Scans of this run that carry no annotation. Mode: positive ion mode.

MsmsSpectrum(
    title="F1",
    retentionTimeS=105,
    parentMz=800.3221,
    ions=[(605.1921,110),(541.2085,124),(540.7133,208),(540.2129,297),(410.6552,38),(410.1550,127),(363.0854,160),(345.0760,292),(283.1044,86),(281.0993,76),(280.0964,999),(261.1237,36)]
)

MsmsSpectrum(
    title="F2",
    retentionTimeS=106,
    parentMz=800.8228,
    ions=[(605.1917,70),(541.2112,83),(540.7163,134),(540.2123,230),(410.6570,53),(410.1544,116),(363.0870,172),(345.0748,189),(283.1042,106),(282.0926,28),(281.0984,85),(280.0964,999),(261.1231,32)]
)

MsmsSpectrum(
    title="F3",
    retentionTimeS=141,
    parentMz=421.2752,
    ions=[(212.1463,116),(211.1434,999),(186.1308,13),(185.1277,135),(183.1490,64),(183.1116,15),(157.1330,15),(155.1544,18),(138.1278,13),(86.0963,52),(70.0648,16)]
)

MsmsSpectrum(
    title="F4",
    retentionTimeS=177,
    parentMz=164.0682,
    ions=[(164.0698,999),(149.0457,42),(146.0596,63),(136.0757,53),(135.0916,44),(134.0582,56),(121.0518,159),(120.0441,76),(108.0446,61),(91.0550,45)]
)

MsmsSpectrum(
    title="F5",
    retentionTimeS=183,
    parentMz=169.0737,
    ions=[(169.0752,999),(167.1167,161),(149.1056,54),(137.1066,46),(115.0545,143)]
)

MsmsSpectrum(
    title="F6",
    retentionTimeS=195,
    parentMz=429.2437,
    ions=[(219.1118,103),(212.1466,109),(211.1435,999),(183.1487,62),(120.0806,50),(86.0964,59)]
)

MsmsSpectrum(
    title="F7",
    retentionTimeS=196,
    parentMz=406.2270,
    ions=[(212.1461,53),(211.1429,213),(197.1284,67),(197.0969,105),(196.0938,999)]
)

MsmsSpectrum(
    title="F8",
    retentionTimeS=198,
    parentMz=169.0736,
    ions=[(169.0756,999),(167.1173,94),(142.0638,40),(115.0537,181)]
)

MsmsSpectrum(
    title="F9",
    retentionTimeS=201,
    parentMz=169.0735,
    ions=[(169.0753,999),(167.1172,44),(142.0647,39),(115.0538,183)]
)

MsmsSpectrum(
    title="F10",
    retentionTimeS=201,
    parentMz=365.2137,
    ions=[(184.1146,105),(183.1122,999),(156.1203,49),(155.1176,534),(127.1223,161),(99.0544,30),(86.0960,45)]
)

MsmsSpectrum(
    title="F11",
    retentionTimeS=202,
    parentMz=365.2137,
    ions=[(184.1148,107),(183.1122,999),(156.1198,57),(155.1169,525),(127.1224,196),(99.0545,29),(98.0970,42),(86.0957,42)]
)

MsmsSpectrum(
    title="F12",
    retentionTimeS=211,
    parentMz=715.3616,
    ions=[(524.2460,66),(523.2424,270),(506.2371,210),(505.2324,591),(332.1221,91),(331.1172,738),(314.1111,149),(313.1067,999),(296.0999,105),(295.0957,706),(285.1104,49),(267.1030,41),(249.0893,37),(84.9592,52)]
)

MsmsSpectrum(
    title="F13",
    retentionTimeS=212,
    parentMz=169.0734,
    ions=[(169.0752,999),(142.0645,44),(128.0491,13),(116.0505,18),(115.0538,144)]
)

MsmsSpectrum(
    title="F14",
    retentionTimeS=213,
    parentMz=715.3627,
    ions=[(524.2480,61),(523.2432,289),(506.2365,156),(505.2334,596),(332.1201,73),(331.1172,686),(314.1102,103),(313.1064,999),(296.0986,83),(295.0957,769),(267.1008,54),(249.0909,48),(84.9601,37)]
)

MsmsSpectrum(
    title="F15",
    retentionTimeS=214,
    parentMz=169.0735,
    ions=[(169.0756,999),(142.0648,25),(140.0491,8),(116.0574,18),(115.0539,151)]
)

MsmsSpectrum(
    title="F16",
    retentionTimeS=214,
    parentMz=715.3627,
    ions=[(524.2454,76),(523.2436,290),(506.2349,200),(505.2324,793),(332.1203,92),(331.1168,715),(314.1096,153),(313.1068,999),(296.0998,106),(295.0956,811),(285.1107,56),(267.1018,64),(249.0898,42),(84.9599,51)]
)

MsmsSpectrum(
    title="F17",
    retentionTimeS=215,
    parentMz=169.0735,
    ions=[(169.0753,999),(167.1526,5),(167.0623,7),(142.0642,41),(141.0572,6),(140.0486,9),(116.0561,19),(115.0539,140)]
)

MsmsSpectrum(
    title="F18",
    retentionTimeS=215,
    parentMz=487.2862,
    ions=[(485.2504,25),(278.1577,32),(277.1542,206),(249.1596,29),(245.1272,69),(212.1468,109),(211.1433,999),(183.1479,58),(136.0762,73),(120.0797,19),(107.0489,34),(86.0968,47),(70.0650,37)]
)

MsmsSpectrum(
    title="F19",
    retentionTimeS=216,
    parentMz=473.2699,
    ions=[(267.1084,31),(264.1419,34),(263.1383,195),(235.1439,35),(212.1468,106),(211.1435,999),(190.1218,26),(183.1481,62),(157.0974,18),(138.1268,14),(136.0751,91),(107.0493,31),(86.0963,22),(72.0816,12),(70.0653,25)]
)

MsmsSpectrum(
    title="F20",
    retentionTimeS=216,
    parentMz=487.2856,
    ions=[(485.2507,33),(278.1579,33),(277.1536,188),(277.1175,23),(249.1582,17),(245.1275,42),(212.1469,109),(211.1432,999),(183.1481,46),(171.1120,39),(155.1521,13),(138.1269,16),(136.0749,77),(120.0805,16),(107.0488,19),(86.0962,34),(70.0653,26)]
)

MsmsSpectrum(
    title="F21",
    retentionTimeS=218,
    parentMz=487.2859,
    ions=[(485.2486,20),(278.1592,26),(277.1545,213),(277.1137,19),(249.1607,20),(245.1269,46),(212.1463,147),(211.1432,999),(183.1484,59),(171.1114,25),(136.0753,98),(107.0488,24),(86.0961,54),(70.0654,22)]
)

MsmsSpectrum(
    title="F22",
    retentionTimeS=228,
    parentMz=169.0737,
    ions=[(169.0752,999),(167.1180,43),(142.0640,37),(115.0539,154)]
)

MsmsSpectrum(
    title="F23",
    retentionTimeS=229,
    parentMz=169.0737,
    ions=[(169.0757,999),(142.0644,45),(115.0540,137)]
)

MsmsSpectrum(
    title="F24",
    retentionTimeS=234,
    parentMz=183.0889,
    ions=[(183.0909,999),(169.0561,32),(168.0674,45),(167.0595,11),(165.0537,11),(164.0159,10),(160.0511,26),(156.0798,12),(151.0460,12),(142.0643,41),(142.0413,11),(138.1270,20),(136.0748,17),(119.0481,11),(116.0570,16),(115.0539,161),(91.0539,33),(70.0648,10)]
)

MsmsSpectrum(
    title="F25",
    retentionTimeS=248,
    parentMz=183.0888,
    ions=[(183.0908,999),(181.0743,6),(169.0577,20),(168.0673,57),(167.0600,18),(167.0032,6),(164.0160,12),(160.0513,30),(156.0801,12),(151.0458,16),(143.0679,8),(142.0648,53),(142.0411,12),(140.0489,9),(129.0693,12),(116.0564,25),(115.0536,218),(91.0540,11)]
)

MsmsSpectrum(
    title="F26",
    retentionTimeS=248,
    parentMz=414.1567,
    ions=[(297.0998,49),(296.0975,342),(294.1191,242),(268.1036,52),(179.0748,62),(178.0715,557),(164.0563,526),(162.0768,757),(136.0611,999),(135.0527,106)]
)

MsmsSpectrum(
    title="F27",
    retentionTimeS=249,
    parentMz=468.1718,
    ions=[(468.1764,999),(404.1774,217),(306.1414,136),(292.0957,52),(291.0945,389),(267.1112,213),(251.1372,85),(249.1189,87),(245.1282,138),(224.0926,83),(166.0847,73),(148.0360,71),(138.0518,54),(120.0800,85)]
)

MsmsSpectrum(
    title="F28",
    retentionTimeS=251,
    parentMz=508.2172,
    ions=[(386.1616,40),(268.1140,42),(267.1099,999),(265.1043,29),(264.1014,395),(245.1279,66),(120.0801,18)]
)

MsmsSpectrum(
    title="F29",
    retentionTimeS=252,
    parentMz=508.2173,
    ions=[(386.6630,19),(386.1630,46),(268.1128,49),(267.1097,999),(265.1070,44),(264.1016,396),(245.1279,80)]
)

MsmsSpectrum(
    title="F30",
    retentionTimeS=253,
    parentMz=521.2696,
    ions=[(277.1540,156),(246.1311,150),(245.1279,999),(217.1337,45),(154.0727,27),(136.0748,67),(120.0804,149),(86.0968,27),(70.0652,67)]
)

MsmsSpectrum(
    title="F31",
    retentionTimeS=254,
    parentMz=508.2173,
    ions=[(386.6645,28),(386.1617,49),(268.1132,51),(267.1096,999),(265.1055,33),(264.1012,387),(245.1288,55)]
)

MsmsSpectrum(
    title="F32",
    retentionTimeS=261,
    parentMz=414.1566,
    ions=[(414.1618,54),(297.1007,36),(296.0985,288),(294.1190,270),(222.0975,33),(179.0747,49),(178.0715,554),(164.0561,438),(162.0768,815),(137.0645,61),(136.0612,999),(135.0530,108)]
)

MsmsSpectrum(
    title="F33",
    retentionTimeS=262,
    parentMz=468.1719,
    ions=[(468.1770,999),(405.1815,52),(404.1797,195),(307.1455,34),(306.1421,206),(292.0983,53),(291.0952,428),(267.1086,89),(251.1358,113),(249.1202,106),(245.1276,116),(224.0900,48),(223.0929,55),(222.1183,56),(208.0943,33),(149.0439,36),(138.0516,59),(120.0807,61)]
)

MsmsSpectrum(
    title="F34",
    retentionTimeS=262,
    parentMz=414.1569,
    ions=[(414.1623,59),(310.1153,30),(297.1027,71),(296.0984,292),(295.1209,40),(294.1189,216),(222.0985,50),(179.0751,58),(178.0714,544),(165.0581,37),(164.0559,444),(163.0791,58),(162.0768,750),(137.0644,61),(136.0613,999),(135.0536,111)]
)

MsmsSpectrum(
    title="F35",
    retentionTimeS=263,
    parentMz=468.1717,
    ions=[(468.1755,999),(405.1809,48),(404.1784,240),(355.0921,58),(306.1417,272),(292.0978,82),(291.0948,583),(267.1093,130),(251.1361,172),(249.1212,141),(245.1277,88),(224.0891,48),(223.0923,75),(222.1128,47),(208.0945,69),(193.0580,44),(148.0359,92),(138.0516,67)]
)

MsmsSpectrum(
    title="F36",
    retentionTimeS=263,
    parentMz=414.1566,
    ions=[(414.1582,39),(296.0991,280),(294.1185,174),(222.0994,30),(179.0738,46),(178.0713,533),(164.0564,462),(163.0790,49),(162.0766,776),(137.0638,69),(136.0609,999),(135.0541,127)]
)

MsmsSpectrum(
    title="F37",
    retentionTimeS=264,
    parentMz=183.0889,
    ions=[(183.0907,999),(169.0562,64),(168.0676,64),(160.0513,80),(151.0456,35),(142.0640,55),(142.0407,47),(116.0573,13),(115.0538,219),(91.0542,43)]
)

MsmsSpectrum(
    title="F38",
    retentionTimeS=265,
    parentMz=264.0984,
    ions=[(264.1013,999),(245.1268,83),(169.0573,113),(160.0502,79),(138.0569,59),(120.0799,151),(91.0544,108),(70.0652,69)]
)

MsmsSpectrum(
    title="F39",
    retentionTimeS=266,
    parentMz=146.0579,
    ions=[(146.0594,440),(119.0684,105),(118.0647,999),(117.0570,281),(92.0580,47),(91.0541,685)]
)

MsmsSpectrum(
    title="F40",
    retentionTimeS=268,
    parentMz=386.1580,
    ions=[(319.0964,101),(301.0855,181),(283.0740,116),(264.1012,999),(245.1283,117),(120.0809,48)]
)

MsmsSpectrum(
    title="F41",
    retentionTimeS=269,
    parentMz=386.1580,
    ions=[(319.0952,60),(301.0840,138),(283.0757,125),(264.1006,999),(245.1279,85),(158.0827,63),(120.0800,66)]
)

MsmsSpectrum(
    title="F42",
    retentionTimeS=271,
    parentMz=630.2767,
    ions=[(508.2230,40),(387.1647,48),(386.6647,136),(386.1613,273),(316.1287,45),(266.0990,28),(265.1042,56),(264.1016,999),(245.1270,53)]
)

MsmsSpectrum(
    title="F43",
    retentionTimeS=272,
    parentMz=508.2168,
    ions=[(386.6631,20),(386.1618,26),(301.0844,12),(283.0760,12),(268.1135,41),(267.1098,999),(265.1050,33),(264.1016,308),(263.0884,14),(245.1290,40)]
)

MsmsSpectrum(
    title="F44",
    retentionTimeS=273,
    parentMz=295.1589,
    ions=[(295.1621,999),(293.1447,89),(223.1229,34),(196.0937,114),(162.0766,40),(140.0674,32)]
)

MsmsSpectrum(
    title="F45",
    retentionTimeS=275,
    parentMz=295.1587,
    ions=[(295.1623,999),(196.0936,144),(162.0761,45),(140.0675,44)]
)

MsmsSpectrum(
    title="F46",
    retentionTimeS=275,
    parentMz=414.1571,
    ions=[(354.1404,30),(297.1008,46),(296.0989,314),(295.1205,31),(294.1181,211),(222.0981,46),(179.0743,33),(178.0716,493),(165.0572,30),(164.0561,438),(163.0796,57),(162.0768,659),(162.0406,24),(150.0758,27),(137.0630,58),(136.0610,999),(135.0526,103),(119.0337,22)]
)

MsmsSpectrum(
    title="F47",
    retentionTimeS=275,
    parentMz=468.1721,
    ions=[(468.1772,999),(404.1786,160),(306.1411,165),(291.0944,507),(267.1099,80),(251.1352,107),(249.1208,77),(245.1281,215),(223.0935,74),(222.1106,55),(208.0940,83),(166.0853,59),(138.0519,65),(120.0807,117)]
)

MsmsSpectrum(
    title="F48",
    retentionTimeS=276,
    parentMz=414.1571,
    ions=[(414.1621,42),(354.1408,25),(310.1136,26),(297.1031,35),(296.0981,288),(295.1210,28),(294.1190,217),(222.0983,38),(179.0734,32),(178.0714,508),(165.0581,25),(164.0562,452),(163.0792,72),(162.0769,712),(137.0634,56),(136.0613,999),(135.0533,110),(119.0347,25)]
)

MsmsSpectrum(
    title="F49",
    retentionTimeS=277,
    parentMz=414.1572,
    ions=[(414.1612,33),(354.1388,25),(297.1008,41),(296.0981,226),(295.1209,21),(294.1189,173),(268.1033,21),(222.0978,28),(179.0748,33),(178.0716,431),(165.0587,33),(164.0558,461),(163.0791,59),(162.0767,700),(137.0636,70),(136.0611,999),(135.0536,93),(119.0349,22)]
)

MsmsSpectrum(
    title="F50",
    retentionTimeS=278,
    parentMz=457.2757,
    ions=[(246.1308,142),(245.1276,999),(217.1328,45),(213.1582,60),(211.1425,26),(178.0708,23),(162.0767,16),(154.0731,57),(136.0613,18),(121.0835,14),(120.0800,167),(98.0604,16),(97.0281,61),(86.0960,10),(70.0650,88)]
)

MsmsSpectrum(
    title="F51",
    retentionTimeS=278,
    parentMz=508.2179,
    ions=[(445.2413,49),(386.6634,25),(386.1616,34),(346.1740,45),(268.1130,48),(267.1096,999),(265.1070,52),(264.1010,361),(245.1284,64)]
)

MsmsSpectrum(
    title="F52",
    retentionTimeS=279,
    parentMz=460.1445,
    ions=[(342.0875,128),(340.1071,147),(247.1347,73),(246.1308,354),(245.1270,319),(213.1590,40),(179.0362,129),(178.0718,340),(164.0562,225),(162.0767,370),(136.0613,577),(120.0804,123),(98.0324,59),(97.0281,999),(70.0651,99)]
)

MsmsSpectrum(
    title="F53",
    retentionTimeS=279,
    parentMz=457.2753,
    ions=[(246.1309,149),(245.1278,999),(217.1327,45),(213.1586,93),(211.1430,24),(179.0375,15),(178.0708,22),(164.0555,15),(162.0776,26),(154.0730,41),(136.0607,25),(120.0802,147),(97.0281,55),(70.0652,81)]
)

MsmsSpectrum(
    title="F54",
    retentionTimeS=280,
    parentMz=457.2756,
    ions=[(246.1311,126),(245.1281,999),(217.1331,50),(213.1588,85),(211.1442,26),(179.0371,15),(178.0723,17),(162.0759,17),(154.0737,33),(136.0612,31),(121.0835,18),(120.0804,160),(98.0601,18),(97.0284,48),(70.0648,77)]
)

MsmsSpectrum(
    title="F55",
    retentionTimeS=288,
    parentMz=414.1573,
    ions=[(414.1609,53),(310.1161,33),(297.1021,50),(296.0984,340),(295.1217,30),(294.1192,196),(222.0983,46),(213.1588,159),(202.1433,29),(179.0748,51),(178.0718,526),(165.0585,42),(164.0560,426),(163.0799,47),(162.0769,689),(137.0634,65),(136.0612,999),(135.0540,87)]
)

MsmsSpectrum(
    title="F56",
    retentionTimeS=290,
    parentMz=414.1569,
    ions=[(414.1622,57),(310.1137,30),(297.1023,49),(296.0985,327),(295.1230,35),(294.1194,202),(222.0978,39),(213.1587,223),(179.0745,42),(178.0721,491),(165.0595,29),(164.0563,467),(163.0789,45),(162.0767,708),(137.0631,68),(136.0611,999),(135.0546,106),(86.0965,29)]
)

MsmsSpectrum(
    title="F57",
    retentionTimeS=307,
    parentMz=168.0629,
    ions=[(168.0652,999),(150.0540,195),(126.0544,215),(122.0604,118),(115.0530,49),(94.0650,74),(80.0491,47)]
)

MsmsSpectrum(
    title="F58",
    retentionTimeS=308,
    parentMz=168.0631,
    ions=[(168.0651,999),(150.0546,159),(126.0543,236),(122.0604,117),(115.0538,54),(94.0643,48)]
)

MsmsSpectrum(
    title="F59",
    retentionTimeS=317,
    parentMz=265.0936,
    ions=[(265.0964,999),(248.0908,50),(247.0870,203),(246.0942,48),(235.0867,47),(220.0965,38),(219.0906,117),(218.0840,13),(215.0746,19),(208.0964,19),(207.0891,149),(206.0833,503),(185.0700,36),(167.0600,67)]
)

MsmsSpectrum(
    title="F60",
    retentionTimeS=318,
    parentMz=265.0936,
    ions=[(265.0966,999),(248.0908,57),(247.0865,170),(246.0944,30),(235.0854,43),(220.0972,19),(219.0910,118),(215.0761,19),(209.1064,12),(208.0945,31),(207.0890,135),(206.0831,465),(185.0706,30),(167.0598,72)]
)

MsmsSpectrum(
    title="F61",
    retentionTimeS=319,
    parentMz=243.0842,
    ions=[(243.0870,999),(217.0787,22),(216.0763,145),(200.0815,51),(199.0686,71),(198.0654,576),(197.0792,18),(173.0893,61),(172.0861,570),(171.0738,24),(170.0706,172),(157.0642,39),(154.0732,20),(145.0753,125),(130.0645,58),(120.0801,40),(118.0651,42),(103.0537,44)]
)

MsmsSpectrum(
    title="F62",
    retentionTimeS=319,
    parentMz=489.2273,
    ions=[(489.2335,218),(326.1733,45),(265.1194,33),(247.1425,74),(244.0897,122),(243.0869,999),(233.1281,36),(197.1269,65),(169.1332,240),(136.0748,111),(72.0808,34),(70.0658,150)]
)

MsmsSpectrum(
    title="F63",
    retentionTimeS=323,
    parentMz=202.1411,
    ions=[(202.1437,35),(156.1375,139),(133.1050,68),(132.1013,939),(123.0555,38),(95.0606,44),(87.0999,60),(86.0962,999)]
)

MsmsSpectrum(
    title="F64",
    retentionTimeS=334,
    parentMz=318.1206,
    ions=[(318.1238,999),(316.1653,82),(298.1545,55),(182.0838,162),(171.0907,155),(130.0653,58),(116.0702,45)]
)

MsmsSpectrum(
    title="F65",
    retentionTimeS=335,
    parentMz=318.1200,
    ions=[(318.1233,999),(316.1647,109),(298.1540,81),(182.0833,165),(171.0905,168),(158.0595,79),(146.0579,53),(130.0648,55),(116.0697,49)]
)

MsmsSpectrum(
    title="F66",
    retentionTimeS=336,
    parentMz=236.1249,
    ions=[(207.0904,34),(206.0836,43),(190.1221,24),(167.0893,35),(166.0853,379),(149.0588,11),(131.0496,18),(121.0839,76),(120.0803,999),(107.0482,24),(103.0541,73),(93.0686,16),(91.0542,17)]
)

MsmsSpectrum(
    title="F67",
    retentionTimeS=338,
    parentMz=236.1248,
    ions=[(207.0896,56),(206.0833,96),(190.1221,29),(167.0891,36),(166.0858,418),(149.0580,17),(131.0483,12),(121.0838,97),(120.0803,999),(107.0499,16),(103.0542,94),(71.0490,14)]
)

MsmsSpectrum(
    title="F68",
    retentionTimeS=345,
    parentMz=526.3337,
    ions=[(301.1736,116),(300.1700,507),(229.1561,57),(227.1740,63),(131.0685,64),(130.0648,999),(86.0971,50),(70.0656,53)]
)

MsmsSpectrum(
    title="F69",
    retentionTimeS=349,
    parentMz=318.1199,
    ions=[(318.1231,999),(273.1245,31),(272.1167,26),(182.0832,129),(181.0762,33),(171.0912,140),(144.0794,32),(120.0795,36),(86.0967,34)]
)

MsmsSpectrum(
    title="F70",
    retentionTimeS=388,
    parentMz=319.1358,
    ions=[(319.1396,724),(317.1252,59),(274.1369,144),(273.1342,999),(255.1244,81),(206.0553,315),(205.0712,301),(188.0455,193),(187.0620,70),(179.0638,78),(178.0605,875),(161.0519,52),(160.0495,668),(132.0554,57),(120.0803,79),(105.0453,52)]
)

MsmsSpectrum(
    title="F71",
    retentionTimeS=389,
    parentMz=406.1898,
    ions=[(406.1934,999),(307.1263,277),(210.0714,37),(130.0649,30)]
)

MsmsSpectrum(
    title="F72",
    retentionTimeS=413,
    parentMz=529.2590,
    ions=[(511.2548,48),(380.1591,204),(284.1116,95),(283.1072,516),(256.1174,113),(255.1124,835),(229.1546,339),(228.1193,135),(227.1175,999),(162.0897,38),(130.0647,108),(70.0648,156)]
)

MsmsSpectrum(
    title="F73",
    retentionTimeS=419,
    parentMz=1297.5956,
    ions=[(1297.6105,131),(771.3581,112),(770.3551,460),(769.3523,999),(376.1849,30)]
)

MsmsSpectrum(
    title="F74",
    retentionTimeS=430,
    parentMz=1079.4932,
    ions=[(1079.5032,64),(568.2177,19),(567.2134,50),(553.2551,97),(552.2522,517),(551.2490,999),(534.2414,116),(533.2388,388),(505.2438,20),(439.1665,16),(438.1642,81),(420.1530,39),(323.0993,22),(283.1074,65),(256.1156,18),(255.1125,76),(251.1360,87),(229.1542,28)]
)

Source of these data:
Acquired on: impact
Extract: ethyl acetate
Medium: LB
Time: 48 h
Run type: medium control
Treatment: untreated control
Data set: Burkholderia trimethoprim LB
